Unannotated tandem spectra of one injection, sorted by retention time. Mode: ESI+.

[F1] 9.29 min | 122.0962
    56.965 40
    61.007 76
    70.012 100
    77.020 5
    79.018 44
    86.025 6
    95.049 5
    122.096 14

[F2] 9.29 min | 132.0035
    72.937 20
    73.065 11
    75.026 13
    78.999 47
    79.996 20
    83.997 7
    87.044 9
    88.004 55
    89.002 34
    98.961 7
    105.070 7
    113.964 19
    115.964 100
    117.959 45

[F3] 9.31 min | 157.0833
    56.965 22
    69.070 13
    74.938 23
    78.997 9
    81.070 4
    93.070 8
    95.085 12
    97.065 9
    106.991 7
    115.964 100
    121.101 5
    139.111 8
    157.083 90

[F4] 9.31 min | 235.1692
    83.049 5
    89.059 18
    93.070 5
    101.060 12
    111.044 24
    129.091 4
    131.085 4
    155.070 46
    156.074 5
    173.080 55
    174.084 16
    179.106 5
    189.021 20
    199.096 5
    207.031 12
    217.107 100
    218.110 23
    235.169 46

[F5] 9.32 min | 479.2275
    107.049 100
    133.065 23
    147.080 9
    161.096 6
    187.111 23

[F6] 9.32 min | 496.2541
    107.049 100
    108.052 4
    133.065 24
    147.080 13
    161.096 6
    187.112 30
    281.153 7

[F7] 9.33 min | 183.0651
    72.937 5
    97.969 13
    113.964 40
    141.959 12
    165.055 100
    166.058 7

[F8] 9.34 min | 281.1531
    107.049 100
    108.052 6
    121.065 5
    133.065 68
    145.065 7
    147.080 38
    149.023 31
    150.026 32
    151.028 4
    161.096 13
    187.111 38

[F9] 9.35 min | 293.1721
    115.039 19
    129.018 20
    157.049 100
    293.172 29

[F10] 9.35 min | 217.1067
    55.054 5
    69.070 7
    83.049 22
    101.060 9
    111.044 49
    129.054 4
    155.070 100
    156.033 7
    156.074 6
    165.038 13
    173.081 83
    174.043 14
    174.084 5
    183.049 8
    199.096 7
    217.106 67

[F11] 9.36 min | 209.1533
    59.049 18
    84.960 100
    125.986 13
    145.101 7

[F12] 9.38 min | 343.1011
    75.026 6
    81.033 7
    98.984 7
    105.033 16
    107.049 9
    121.972 7
    161.096 8
    163.075 27
    181.049 100
    183.993 7
    301.141 30

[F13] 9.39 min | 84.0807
    56.050 33
    56.914 18
    80.077 20
    84.081 100

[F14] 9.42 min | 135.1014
    73.065 100
    74.068 5
    89.060 21

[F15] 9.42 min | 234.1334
    83.049 7
    101.060 6
    111.044 21
    137.060 10
    155.070 40
    172.047 6
    173.080 56
    189.022 8
    199.097 10
    217.107 100

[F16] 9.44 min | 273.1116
    107.049 75
    121.028 100
    151.075 89
    152.079 5
    153.091 12
    179.070 7
    227.070 4
    229.086 6
    273.111 10

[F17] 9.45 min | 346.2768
    75.026 100
    93.037 8
    117.073 16
    286.219 62
    287.223 14
    304.229 27

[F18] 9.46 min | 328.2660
    75.026 55
    93.037 7
    98.984 93
    107.049 5
    121.065 4
    154.868 4
    181.049 100
    182.053 7
    191.185 5
    220.757 4
    286.220 5
    301.070 9

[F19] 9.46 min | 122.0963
    56.965 40
    61.007 75
    70.012 100
    77.020 5
    79.018 44
    86.025 6
    95.049 5
    122.096 16

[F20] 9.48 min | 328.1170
    75.026 16
    98.984 23
    121.028 6
    181.049 100
    182.053 5

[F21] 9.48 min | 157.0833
    56.965 29
    69.070 14
    74.937 23
    81.070 9
    88.076 5
    93.070 12
    95.085 5
    97.065 11
    102.091 4
    106.992 9
    111.080 5
    115.964 100
    116.070 4
    121.101 4
    139.112 5
    157.083 99

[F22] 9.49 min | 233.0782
    83.049 4
    97.101 4
    111.044 18
    125.096 6
    137.059 5
    155.070 30
    172.046 21
    173.080 46
    180.043 5
    181.052 4
    199.097 6
    215.127 41
    217.107 100

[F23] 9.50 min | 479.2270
    107.049 100
    133.065 16
    147.080 8
    183.966 4
    187.112 29
    316.890 5

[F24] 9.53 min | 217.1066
    69.070 8
    83.049 23
    101.059 9
    111.044 48
    111.116 6
    155.070 100
    156.073 6
    173.080 81
    174.084 5
    199.096 8
    217.106 55

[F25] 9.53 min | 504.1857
    137.060 71
    145.028 15
    177.054 100

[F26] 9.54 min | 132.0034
    72.937 13
    73.065 12
    75.026 13
    78.999 42
    79.997 20
    83.996 8
    87.044 12
    88.004 53
    89.002 24
    98.961 10
    113.963 24
    115.964 100
    117.959 47

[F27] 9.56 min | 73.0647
    52.187 8
    58.176 10
    73.065 100

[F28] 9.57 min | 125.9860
    67.054 9
    79.054 14
    81.070 61
    81.074 8
    83.049 100
    84.959 15
    109.028 10
    109.064 9
    109.101 14
    111.021 8

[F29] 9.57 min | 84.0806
    55.054 20
    56.025 17
    56.050 33
    84.081 100

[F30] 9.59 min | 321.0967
    114.091 6
    151.039 100
    151.075 15
    186.222 26
    187.225 4
    229.086 11
    257.080 38

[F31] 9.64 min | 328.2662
    75.026 81
    95.085 4
    98.984 100
    137.060 18
    147.044 23
    163.075 4
    181.050 57
    286.219 8
    301.071 6

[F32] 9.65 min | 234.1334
    83.049 8
    111.044 18
    155.070 47
    173.081 59
    179.107 7
    217.107 100
    218.110 6

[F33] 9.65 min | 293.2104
    115.039 24
    129.018 22
    157.049 100

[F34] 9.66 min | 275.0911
    123.044 15
    153.054 19
    187.075 13
    201.091 8
    213.090 50
    215.069 10
    229.085 100
    230.088 10
    257.080 32
    275.091 8

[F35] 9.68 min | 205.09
    57.070 9
    145.930 13
    149.023 100
    163.940 10

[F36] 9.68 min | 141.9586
    56.965 10
    60.045 7
    61.007 90
    70.013 100
    77.020 7
    79.018 40
    86.025 4

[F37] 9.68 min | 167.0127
    59.049 10
    73.065 26
    84.938 5
    84.960 100
    111.020 12
    124.956 9
    125.964 5
    125.986 5
    126.972 5
    142.967 8
    149.023 7

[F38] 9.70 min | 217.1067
    69.070 8
    83.049 23
    95.085 5
    101.060 13
    111.044 52
    155.070 100
    173.081 84
    199.096 6
    217.106 61

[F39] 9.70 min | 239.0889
    59.049 30
    98.984 37
    105.033 100
    119.085 5
    127.015 23
    155.047 19
    163.075 75
    220.189 4
    239.089 16

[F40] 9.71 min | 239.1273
    59.049 32
    98.984 38
    103.075 7
    105.033 100
    121.101 4
    127.016 16
    142.816 5
    155.047 8
    163.075 68
    175.076 5

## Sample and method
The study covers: Bacteria, Fungi
Acquired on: Q Exactive Plus
Preparation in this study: Wood shavings (20 mg) extracted in 50/50 methanol/water overnight; swabs extracted in ethanol; dried and reconstituted in 5% acetonitrile/water with 0.1% formic acid; reverse phase LC-MS/MS on Q Exactive Plus.
Extract: ethanol swab extract
Material: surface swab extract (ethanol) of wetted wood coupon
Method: reverse phase LC-MS/MS, Q Exactive Plus
Data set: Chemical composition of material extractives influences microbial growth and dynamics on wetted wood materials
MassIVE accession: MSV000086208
